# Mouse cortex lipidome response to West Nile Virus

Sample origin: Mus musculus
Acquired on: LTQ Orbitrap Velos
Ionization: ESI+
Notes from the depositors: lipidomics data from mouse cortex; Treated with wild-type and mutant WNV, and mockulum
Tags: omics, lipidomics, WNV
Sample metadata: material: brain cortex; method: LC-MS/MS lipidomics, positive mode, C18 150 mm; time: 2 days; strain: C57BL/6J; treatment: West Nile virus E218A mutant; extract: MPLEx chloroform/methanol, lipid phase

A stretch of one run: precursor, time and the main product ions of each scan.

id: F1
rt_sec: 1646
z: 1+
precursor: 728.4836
mzs: [720.102, 711.356, 710.301, 685.300, 684.271, 630.586, 605.322, 604.425, 587.455, 524.411, 504.331, 463.188, 462.311, 461.185, 447.372, 445.141, 420.285, 365.141, 224.993, 208.047, 183.984]
intensities: [3, 5, 8, 41, 3, 6, 26, 4, 10, 5, 6, 3, 3, 2, 3, 3, 4, 5, 5, 4, 100]

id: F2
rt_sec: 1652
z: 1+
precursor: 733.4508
mzs: [715.722, 714.979, 706.962, 705.876, 698.438, 690.472, 689.163, 677.457, 673.366, 672.107, 670.489, 667.186, 657.210, 650.525, 649.002, 648.150, 646.394, 635.547, 634.564, 610.700, 609.542, 593.425, 592.429, 562.547, 540.699, 503.360, 497.314, 487.384, 481.831, 473.440, 467.179, 462.812, 407.302, 353.101, 217.042, 183.989]
intensities: [77, 100, 11, 12, 9, 26, 28, 13, 17, 12, 37, 21, 39, 20, 20, 30, 20, 12, 18, 16, 18, 9, 33, 16, 14, 9, 14, 11, 20, 14, 24, 12, 9, 14, 12, 37]

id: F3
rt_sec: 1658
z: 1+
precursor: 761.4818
mzs: [452.219, 207.138, 191.143, 185.077, 184.073, 165.091, 163.148, 151.075, 149.096, 135.080]
intensities: [3, 26, 100, 9, 81, 2, 3, 34, 5, 10]

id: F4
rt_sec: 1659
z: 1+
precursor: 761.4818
mzs: [743.531, 716.413, 715.530, 698.393, 660.382, 642.452, 620.540, 604.323, 548.151, 410.203, 219.141, 207.065, 183.991]
intensities: [6, 100, 3, 100, 12, 5, 3, 5, 10, 8, 3, 9, 6]

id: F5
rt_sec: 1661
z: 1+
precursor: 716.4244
mzs: [716.421, 699.480, 698.488, 697.539, 671.850, 660.499, 659.682, 632.205, 631.361, 627.483, 604.204, 593.492, 575.471, 548.274, 547.107, 546.314, 527.588, 510.140, 508.426, 466.314, 452.189, 426.143, 411.287, 410.170, 398.118, 396.150, 285.172, 207.052, 191.198, 151.048]
intensities: [23, 3, 7, 4, 2, 32, 5, 2, 4, 2, 9, 2, 2, 43, 5, 2, 2, 3, 10, 3, 2, 9, 3, 100, 3, 2, 5, 54, 7, 5]

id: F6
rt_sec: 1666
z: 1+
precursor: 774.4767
mzs: [766.110, 757.177, 756.459, 738.665, 718.383, 716.558, 715.430, 714.542, 711.510, 702.449, 693.141, 686.479, 676.463, 674.359, 645.552, 633.581, 618.455, 591.259, 589.448, 551.561, 534.855, 534.195, 521.977, 516.210, 497.401, 496.314, 484.412, 482.064, 480.932, 463.397, 445.122, 426.376, 392.318, 390.290, 385.126, 184.005]
intensities: [9, 4, 100, 15, 7, 6, 11, 3, 11, 7, 6, 10, 16, 9, 3, 32, 8, 6, 6, 3, 4, 5, 4, 3, 7, 6, 3, 4, 4, 3, 4, 3, 3, 8, 6, 14]

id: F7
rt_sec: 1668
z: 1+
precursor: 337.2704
mzs: [320.369, 319.338, 309.200, 307.232, 306.236, 302.219, 301.199, 295.313, 292.277, 291.298, 283.222, 281.244, 280.325, 279.234, 277.179, 267.248, 263.206, 259.097, 253.290, 251.144, 239.109, 236.073, 207.051, 197.117, 191.246, 179.154, 168.218, 166.133, 142.104, 137.119, 95.126]
intensities: [5, 43, 7, 100, 6, 4, 11, 4, 2, 5, 8, 68, 12, 2, 5, 3, 9, 2, 5, 2, 3, 5, 3, 4, 3, 3, 4, 3, 4, 3, 5]

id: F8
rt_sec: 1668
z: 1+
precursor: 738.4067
mzs: [738.407, 723.386, 720.398, 549.277, 548.272, 532.273, 530.261, 311.294, 214.127, 213.125, 191.143, 184.073]
intensities: [100, 1, 1, 3, 24, 1, 1, 1, 1, 17, 3, 1]

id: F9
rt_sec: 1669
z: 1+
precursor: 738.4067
mzs: [720.462, 695.428, 694.400, 640.062, 617.626, 597.418, 579.482, 549.325, 548.255, 532.383, 530.356, 213.146]
intensities: [14, 4, 3, 2, 2, 8, 4, 5, 100, 4, 6, 4]

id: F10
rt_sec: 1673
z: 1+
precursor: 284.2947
mzs: [267.234, 266.243, 265.232, 249.231, 248.234, 247.252, 227.251, 224.226, 213.168, 199.174, 192.145, 185.120, 166.210, 164.185, 156.180, 152.165, 150.176]
intensities: [45, 100, 3, 22, 57, 4, 3, 2, 3, 3, 2, 2, 2, 3, 2, 2, 3]

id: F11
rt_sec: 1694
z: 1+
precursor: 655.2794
mzs: [638.355, 637.569, 636.638, 599.284, 596.471, 594.622, 568.131, 567.453, 532.440, 531.561, 525.369, 482.923, 443.253, 402.286, 395.286, 393.307, 389.009, 387.328, 371.367, 370.295, 369.356, 349.021, 341.359, 339.305, 335.673, 327.231, 317.258, 313.977, 311.315, 282.126, 273.194, 259.105, 254.169, 220.939, 186.954, 145.013]
intensities: [58, 21, 41, 100, 12, 16, 9, 38, 10, 11, 11, 11, 14, 19, 19, 10, 13, 19, 24, 16, 12, 11, 31, 12, 17, 17, 8, 37, 26, 8, 14, 8, 19, 12, 10, 10]

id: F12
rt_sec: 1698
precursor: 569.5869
mzs: [556.120, 527.718, 514.177, 341.812, 286.301, 285.298, 284.295, 247.154, 156.955, 94.116]
intensities: [4, 4, 3, 5, 46, 100, 58, 3, 3, 3]

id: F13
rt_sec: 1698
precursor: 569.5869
mzs: [286.241, 285.254, 284.255]
intensities: [49, 100, 52]

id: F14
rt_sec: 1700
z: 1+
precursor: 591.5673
mzs: [582.986, 582.243, 579.854, 574.427, 573.532, 560.359, 556.552, 533.566, 532.816, 531.078, 519.481, 517.322, 509.330, 507.244, 506.389, 462.174, 449.846, 439.107, 434.906, 428.374, 423.200, 415.884, 314.286, 310.227, 308.233, 307.243, 306.244, 295.877, 284.294, 265.197, 227.163]
intensities: [4, 3, 3, 15, 50, 3, 3, 3, 3, 3, 3, 5, 2, 2, 4, 3, 4, 2, 2, 3, 2, 3, 4, 2, 98, 100, 58, 3, 13, 3, 2]

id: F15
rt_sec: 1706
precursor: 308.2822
mzs: [305.209, 299.307, 291.315, 274.856, 273.302, 269.856, 212.174, 196.113, 127.954, 121.095, 109.102]
intensities: [10, 15, 100, 10, 7, 10, 4, 13, 14, 8, 7]

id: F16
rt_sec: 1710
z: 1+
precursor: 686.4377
mzs: [668.316, 666.111, 663.190, 660.750, 654.530, 653.889, 643.472, 642.242, 631.270, 630.527, 628.694, 627.654, 626.814, 626.164, 624.498, 623.427, 606.585, 600.837, 588.518, 575.282, 545.546, 507.198, 495.753, 427.043, 420.031, 418.514, 412.410, 404.288, 403.247, 402.169, 364.369, 346.098, 345.192, 333.216, 306.282, 197.051]
intensities: [24, 10, 6, 9, 10, 6, 16, 5, 10, 16, 11, 12, 22, 16, 5, 83, 9, 9, 9, 8, 100, 12, 12, 7, 19, 7, 5, 9, 80, 6, 5, 8, 10, 10, 7, 8]

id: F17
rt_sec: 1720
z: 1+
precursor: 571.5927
mzs: [553.306, 551.435, 535.762, 529.376, 516.547, 511.072, 499.350, 489.873, 486.942, 485.865, 484.470, 470.071, 439.113, 436.535, 357.352, 341.417, 333.335, 313.320, 304.170, 228.081, 204.955, 166.964, 145.956]
intensities: [100, 29, 22, 11, 53, 9, 36, 56, 8, 21, 40, 36, 55, 14, 20, 27, 25, 51, 28, 18, 20, 10, 15]

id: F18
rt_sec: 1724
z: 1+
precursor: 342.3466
mzs: [279.865, 277.988, 268.276, 250.149, 209.143, 161.911, 115.126, 109.101, 97.105, 95.085]
intensities: [46, 58, 64, 54, 42, 44, 42, 71, 53, 100]

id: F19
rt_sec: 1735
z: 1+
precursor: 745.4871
mzs: [745.488, 727.517, 726.748, 700.353, 688.906, 660.242, 647.558, 646.514, 644.241, 642.386, 588.318, 558.082, 555.318, 554.249, 532.243, 508.360, 463.145, 452.188, 410.114, 191.028, 163.070]
intensities: [28, 4, 9, 88, 2, 5, 11, 2, 100, 3, 36, 2, 29, 15, 27, 10, 4, 2, 19, 52, 2]

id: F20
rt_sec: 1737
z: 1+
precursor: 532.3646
mzs: [515.414, 514.427, 513.536, 497.324, 489.362, 488.395, 487.287, 474.427, 471.324, 469.439, 431.240, 421.092, 403.389, 357.332, 318.804, 269.129]
intensities: [12, 13, 2, 2, 29, 3, 100, 3, 24, 5, 18, 2, 4, 3, 2, 4]

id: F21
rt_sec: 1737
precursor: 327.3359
mzs: [309.222, 299.257, 266.985, 233.037, 215.070, 174.992, 165.877, 164.920, 153.069, 144.926, 133.085, 105.033, 98.984, 95.085]
intensities: [7, 9, 9, 9, 12, 43, 6, 13, 8, 7, 7, 8, 100, 11]

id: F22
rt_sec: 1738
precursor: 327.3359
mzs: [310.257, 309.248, 291.067, 285.036, 283.128, 281.302, 277.240, 273.215, 268.844, 268.001, 266.981, 263.147, 255.224, 250.953, 239.173, 224.138, 215.121, 209.038, 207.209, 174.950, 155.047, 135.029, 133.055]
intensities: [5, 27, 8, 10, 7, 36, 3, 2, 5, 5, 9, 4, 5, 100, 3, 3, 3, 3, 2, 8, 2, 2, 6]

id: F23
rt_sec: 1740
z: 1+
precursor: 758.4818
mzs: [758.470, 750.069, 741.520, 740.483, 728.052, 726.688, 722.505, 715.247, 714.368, 713.433, 705.985, 700.544, 699.666, 698.541, 695.367, 660.550, 658.411, 617.508, 609.098, 604.540, 599.464, 592.315, 573.624, 555.414, 552.251, 503.118, 475.232, 429.975, 429.130, 414.989, 355.144, 341.198, 281.059, 255.147, 227.212, 184.038]
intensities: [40, 47, 41, 100, 8, 12, 7, 13, 8, 8, 10, 8, 20, 21, 19, 7, 13, 30, 5, 6, 13, 6, 11, 7, 6, 71, 6, 7, 34, 8, 9, 18, 52, 40, 39, 13]

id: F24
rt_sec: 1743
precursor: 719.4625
mzs: [719.464, 463.217, 437.203, 193.149, 192.146, 191.143, 184.073, 164.151, 163.148, 150.100, 149.096, 136.083, 135.080]
intensities: [19, 9, 6, 13, 70, 100, 3, 3, 7, 5, 10, 10, 23]

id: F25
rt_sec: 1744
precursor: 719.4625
mzs: [704.010, 702.548, 701.560, 700.794, 692.454, 683.438, 681.971, 664.421, 663.348, 661.195, 659.965, 650.439, 646.394, 645.482, 644.462, 637.099, 634.234, 630.374, 622.887, 621.547, 620.483, 617.772, 598.611, 587.271, 586.341, 563.321, 557.277, 552.516, 531.443, 530.424, 529.516, 493.517, 480.384, 463.292, 438.073, 437.234]
intensities: [5, 100, 21, 4, 6, 5, 3, 6, 9, 9, 3, 3, 8, 8, 3, 5, 16, 5, 3, 33, 2, 4, 4, 6, 2, 3, 3, 4, 5, 3, 4, 4, 4, 14, 8, 13]

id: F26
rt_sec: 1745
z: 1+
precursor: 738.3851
mzs: [720.562, 719.524, 695.363, 694.467, 691.433, 682.248, 681.144, 678.705, 677.492, 658.468, 657.554, 648.954, 640.474, 639.635, 597.511, 596.518, 589.223, 549.137, 548.211, 532.351, 482.483, 453.242, 370.085, 364.147, 330.126, 229.200]
intensities: [12, 7, 9, 6, 2, 5, 2, 3, 3, 2, 3, 2, 3, 7, 4, 9, 2, 3, 100, 4, 2, 2, 2, 3, 2, 2]

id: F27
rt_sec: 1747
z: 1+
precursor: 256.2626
mzs: [239.217, 238.151, 214.242, 210.219, 202.223, 201.179, 199.237, 186.212, 184.127, 181.191, 172.209, 158.130, 144.145, 130.133, 125.079, 121.042, 116.046, 114.140, 102.068, 95.109, 92.958, 88.113]
intensities: [100, 54, 21, 16, 34, 44, 14, 23, 8, 25, 24, 16, 22, 33, 12, 5, 49, 4, 40, 13, 11, 50]

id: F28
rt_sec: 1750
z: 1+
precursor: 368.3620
mzs: [336.290, 327.077, 301.935, 270.229, 261.066, 242.213, 230.761, 190.772, 181.096, 178.204, 166.077, 148.040, 128.953, 119.085, 109.101, 106.086, 95.086]
intensities: [20, 100, 3, 4, 7, 4, 4, 3, 4, 4, 9, 3, 8, 4, 5, 18, 4]

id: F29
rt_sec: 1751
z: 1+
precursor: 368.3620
mzs: [359.038, 351.226, 350.267, 340.307, 338.181, 336.292, 332.201, 327.152, 326.219, 324.288, 323.189, 322.261, 315.240, 310.199, 309.377, 308.089, 307.174, 294.363, 287.117, 282.942, 282.021, 279.125, 257.725, 238.173, 233.262, 229.230, 224.075, 207.184, 200.000, 194.211, 186.954, 166.168, 137.156, 113.038, 111.129, 106.072]
intensities: [4, 59, 100, 8, 6, 35, 9, 26, 8, 5, 7, 5, 3, 13, 6, 3, 4, 7, 4, 8, 4, 6, 3, 6, 3, 3, 5, 3, 3, 3, 5, 4, 3, 3, 3, 8]

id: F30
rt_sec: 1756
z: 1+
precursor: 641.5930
mzs: [623.525, 612.824, 609.964, 603.169, 597.272, 595.172, 585.267, 583.440, 582.386, 581.381, 578.559, 559.441, 557.494, 556.352, 549.227, 543.548, 542.536, 515.472, 509.100, 501.374, 500.610, 498.425, 477.431, 469.411, 423.318, 385.188, 373.370, 368.204, 361.269, 352.279, 332.303, 325.256, 267.263, 253.114, 221.133, 205.177]
intensities: [78, 13, 16, 10, 34, 9, 29, 19, 100, 16, 17, 12, 12, 32, 9, 25, 8, 9, 11, 9, 11, 12, 12, 14, 8, 10, 14, 12, 26, 14, 50, 8, 14, 10, 12, 8]

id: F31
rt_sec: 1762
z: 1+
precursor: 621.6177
mzs: [604.461, 603.543, 577.198, 561.230, 544.017, 536.357, 520.986, 481.280, 418.334, 313.713, 312.219, 311.232, 310.269, 293.229, 184.878, 184.009]
intensities: [4, 10, 4, 2, 3, 4, 2, 2, 5, 2, 36, 100, 49, 2, 2, 3]

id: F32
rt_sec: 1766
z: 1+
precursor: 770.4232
mzs: [753.407, 727.376, 647.470, 629.393, 548.329, 341.267, 223.006, 205.996]
intensities: [6, 100, 11, 18, 18, 3, 12, 4]

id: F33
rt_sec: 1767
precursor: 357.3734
mzs: [341.029, 340.211, 339.252, 325.249, 321.261, 315.260, 312.999, 312.372, 311.251, 297.194, 294.812, 285.188, 273.256, 269.081, 267.211, 265.291, 257.276, 255.800, 255.143, 245.098, 239.160, 227.178, 213.226, 209.262, 171.107, 147.170, 133.000, 115.128]
intensities: [3, 17, 33, 5, 3, 6, 4, 3, 6, 5, 3, 2, 3, 11, 3, 3, 4, 5, 25, 100, 3, 19, 2, 6, 6, 4, 19, 31]

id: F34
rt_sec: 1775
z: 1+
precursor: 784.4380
mzs: [767.418, 766.523, 742.253, 741.397, 725.552, 661.458, 643.461, 562.433, 341.331, 223.078, 206.046]
intensities: [9, 4, 3, 100, 3, 13, 17, 39, 3, 6, 3]

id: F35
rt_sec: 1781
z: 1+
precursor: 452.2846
mzs: [443.372, 435.403, 434.372, 417.415, 416.373, 408.196, 407.238, 399.465, 394.304, 392.257, 389.392, 384.223, 380.298, 378.138, 367.321, 362.788, 354.300, 352.422, 350.262, 341.323, 337.236, 332.308, 324.371, 320.358, 317.222, 297.961, 295.147, 293.253, 266.276, 250.135, 239.193, 186.136, 148.962]
intensities: [6, 50, 36, 3, 2, 3, 100, 3, 3, 14, 6, 2, 4, 4, 11, 5, 4, 10, 3, 2, 3, 10, 5, 4, 6, 3, 5, 2, 3, 3, 5, 4, 2]

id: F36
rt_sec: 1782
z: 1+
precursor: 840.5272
mzs: [822.541, 804.598, 797.297, 786.698, 782.636, 779.422, 761.624, 760.943, 753.568, 717.632, 699.646, 681.491, 663.557, 655.595, 633.717, 482.155, 341.258, 310.228]
intensities: [100, 11, 5, 3, 3, 7, 4, 2, 3, 3, 16, 5, 8, 15, 3, 3, 7, 3]

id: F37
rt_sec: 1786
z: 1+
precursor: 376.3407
mzs: [321.164, 309.159, 308.150, 294.263, 293.147, 278.152, 266.850, 198.867, 128.954, 98.889]
intensities: [47, 46, 85, 42, 51, 57, 33, 41, 100, 33]

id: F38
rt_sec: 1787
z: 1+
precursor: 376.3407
mzs: [359.269, 358.371, 341.281, 334.284, 331.057, 326.269, 320.981, 317.281, 316.199, 307.210, 303.873, 291.873, 287.277, 281.072, 274.720, 254.060, 151.111, 121.148]
intensities: [25, 100, 23, 19, 72, 52, 29, 31, 39, 37, 27, 20, 18, 19, 24, 8, 49, 42]

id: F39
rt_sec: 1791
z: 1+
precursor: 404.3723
mzs: [404.378, 387.266, 330.246, 329.242, 321.218, 138.021, 137.018]
intensities: [6, 4, 100, 17, 3, 5, 28]

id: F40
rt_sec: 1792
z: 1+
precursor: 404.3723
mzs: [387.251, 386.383, 369.262, 359.151, 348.422, 341.217, 330.214, 329.272, 321.270, 138.013, 136.919]
intensities: [12, 6, 2, 3, 2, 4, 100, 12, 3, 3, 14]
